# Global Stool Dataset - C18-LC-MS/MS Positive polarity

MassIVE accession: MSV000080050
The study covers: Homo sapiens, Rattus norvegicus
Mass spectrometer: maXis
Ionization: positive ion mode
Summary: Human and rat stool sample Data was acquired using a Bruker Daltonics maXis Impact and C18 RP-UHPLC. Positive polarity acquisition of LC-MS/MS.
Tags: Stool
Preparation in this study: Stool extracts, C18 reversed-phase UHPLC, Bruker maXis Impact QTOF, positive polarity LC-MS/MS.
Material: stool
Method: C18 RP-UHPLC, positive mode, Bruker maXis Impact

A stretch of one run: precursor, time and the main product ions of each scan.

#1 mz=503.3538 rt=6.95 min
mz,intensity
133.067,5
145.099,6
180.105,16
237.170,5
255.193,100
256.196,31
268.132,8
273.227,5
328.139,7
378.259,16
379.273,7
444.321,14
501.317,5
503.354,13

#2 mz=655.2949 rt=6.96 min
mz,intensity
133.069,2
169.102,2
180.106,14
181.110,2
236.138,5
238.114,4
294.116,3
331.175,2
365.161,3
418.217,2
596.286,6
597.277,2
653.367,2
655.295,100

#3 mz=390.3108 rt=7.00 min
mz,intensity
145.104,97
147.121,38
171.120,26
199.154,35
210.139,35
213.171,30
227.187,38
245.158,27
247.174,26
309.265,100
310.270,27
337.268,71
355.265,80
372.270,27

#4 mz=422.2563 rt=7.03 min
mz,intensity
108.084,7
130.069,100
131.072,10
150.095,4
168.107,40
169.109,5
180.106,30
181.108,3
275.182,3
293.194,8

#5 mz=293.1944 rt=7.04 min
mz,intensity
96.089,10
105.074,12
107.053,10
108.085,100
135.126,12
137.063,15
145.109,10
149.105,12
150.097,9
163.082,11
168.108,80
169.109,15
248.158,12
249.068,10

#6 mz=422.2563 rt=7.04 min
mz,intensity
108.084,6
130.069,100
131.072,10
150.095,3
168.106,39
169.109,4
180.107,26
181.110,3
293.194,8

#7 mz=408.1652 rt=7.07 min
mz,intensity
109.103,6
131.093,6
206.089,9
207.094,9
235.092,6
259.167,7
263.088,100
264.094,25
265.098,6
281.100,32
291.082,15
309.094,23
362.157,7
408.166,8

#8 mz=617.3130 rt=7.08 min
mz,intensity
148.079,100
149.084,15
166.090,63
167.093,5
180.108,14
201.059,9
241.138,8
272.133,21
273.167,17
283.147,14
291.179,8
301.164,22
302.166,7
347.241,5

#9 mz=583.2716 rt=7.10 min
mz,intensity
126.094,9
155.074,11
162.115,10
168.109,12
180.108,20
181.105,11
291.176,17
297.131,100
298.131,19
299.142,10
300.149,8
451.226,9
523.245,8
583.270,56

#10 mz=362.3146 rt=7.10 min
mz,intensity
91.059,22
91.078,7
119.088,8
193.118,11
223.103,8
225.047,16
249.090,8
267.095,22
270.249,100
271.252,16
285.106,8
301.188,9
303.115,10
362.316,95

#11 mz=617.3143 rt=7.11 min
mz,intensity
148.079,100
149.083,24
166.089,72
180.105,35
194.120,17
201.057,26
272.135,72
273.140,19
273.163,25
299.147,17
301.162,19
315.177,17
347.239,21
349.118,17

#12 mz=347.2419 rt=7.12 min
mz,intensity
130.068,18
136.067,19
149.075,46
158.062,18
159.071,20
161.075,25
175.091,66
192.070,18
218.087,51
221.098,34
244.210,19
287.218,24
330.211,19
347.241,100

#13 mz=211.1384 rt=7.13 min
mz,intensity
91.057,59
97.067,19
105.073,73
106.080,17
109.067,27
119.088,35
133.070,28
133.104,51
134.109,20
137.060,21
139.043,18
147.121,100
175.114,22
193.124,24

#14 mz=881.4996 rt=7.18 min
mz,intensity
141.055,7
155.073,9
180.106,18
181.116,8
191.099,7
293.193,7
297.129,11
464.226,100
465.233,40
532.348,7
589.318,74
590.315,24
591.327,12
881.503,43

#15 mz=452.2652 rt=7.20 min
mz,intensity
130.068,12
132.083,6
160.079,100
161.083,12
168.105,10
180.105,10
293.192,3

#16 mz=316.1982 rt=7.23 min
mz,intensity
112.078,23
123.048,31
137.063,100
138.095,18
141.072,29
163.080,19
164.116,14
169.068,33
175.082,16
179.129,18
189.094,30
229.091,14
256.083,19
316.197,50

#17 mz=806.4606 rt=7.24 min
mz,intensity
155.072,19
180.105,100
181.107,12
210.116,8
222.083,9
255.072,5
305.190,31
306.185,9
388.214,9
389.213,12
513.296,6
514.300,47
515.311,22
516.259,7

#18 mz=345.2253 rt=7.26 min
mz,intensity
146.064,53
147.059,27
162.061,19
175.089,17
184.080,18
187.090,16
206.075,18
207.081,17
219.083,23
240.237,73
284.206,50
285.203,100
286.207,15
345.226,46

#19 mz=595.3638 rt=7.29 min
mz,intensity
136.115,19
180.106,100
181.110,10
259.186,10
299.183,20
300.189,6
301.164,14
303.178,28
305.191,9
345.190,8
347.168,10
426.283,7
470.273,15
595.366,12

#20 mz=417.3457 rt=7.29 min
mz,intensity
107.088,57
121.103,40
133.104,53
145.103,36
147.120,44
159.120,100
161.136,65
173.141,40
187.152,30
225.165,32
251.193,31
255.218,41
295.149,44
381.327,32

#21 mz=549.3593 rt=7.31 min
mz,intensity
124.079,3
132.083,4
134.100,18
135.103,3
150.098,3
180.106,100
181.108,12
257.170,30
258.174,9
299.182,3
305.191,3
424.268,3
426.284,2
547.367,3

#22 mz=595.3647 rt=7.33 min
mz,intensity
136.115,11
180.106,100
181.109,12
301.198,4
303.177,23
304.179,7
305.191,4
343.174,3
344.182,3
345.189,5
426.283,8
470.277,5
471.278,2
595.364,4

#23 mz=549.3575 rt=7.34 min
mz,intensity
124.077,5
132.083,3
134.100,18
135.101,4
180.106,100
181.108,12
257.171,41
258.175,6
299.182,5
300.190,4
305.191,5
424.269,6
425.271,4
426.284,4

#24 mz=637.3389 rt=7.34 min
mz,intensity
150.064,2
180.106,25
180.139,2
181.107,3
202.089,2
315.174,3
316.181,3
343.171,3
345.153,100
346.156,27
347.162,7
510.162,2

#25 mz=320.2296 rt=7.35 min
mz,intensity
98.063,15
121.103,13
123.047,32
126.096,12
135.116,12
137.064,13
138.094,14
145.066,15
165.059,31
194.120,20
203.037,12
274.150,13
318.210,16
320.231,100

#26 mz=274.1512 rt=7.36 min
mz,intensity
115.058,47
116.060,5
117.073,6
135.048,100
136.051,11
143.053,39
145.068,6
150.059,6
159.048,12
171.049,34
173.064,15
201.060,96
202.063,15
274.150,6

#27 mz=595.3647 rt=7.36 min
mz,intensity
124.079,3
180.107,100
181.109,12
303.178,28
304.182,7
305.192,4
345.189,4
470.276,8
471.281,2

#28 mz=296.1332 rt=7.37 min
mz,intensity
105.075,19
123.048,15
127.099,14
138.095,25
144.089,15
148.081,21
163.123,14
166.090,100
168.107,34
180.105,54
181.106,25
194.082,14
199.138,15
221.068,15

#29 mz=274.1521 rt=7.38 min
mz,intensity
115.058,55
117.073,6
135.048,100
136.051,10
143.053,39
144.056,5
145.068,6
150.059,7
159.047,12
171.048,32
173.064,11
201.060,90
202.062,12
274.151,6

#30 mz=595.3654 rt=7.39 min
mz,intensity
124.079,3
180.107,100
181.110,11
303.178,24
304.180,5
305.193,5
345.188,3
470.277,6
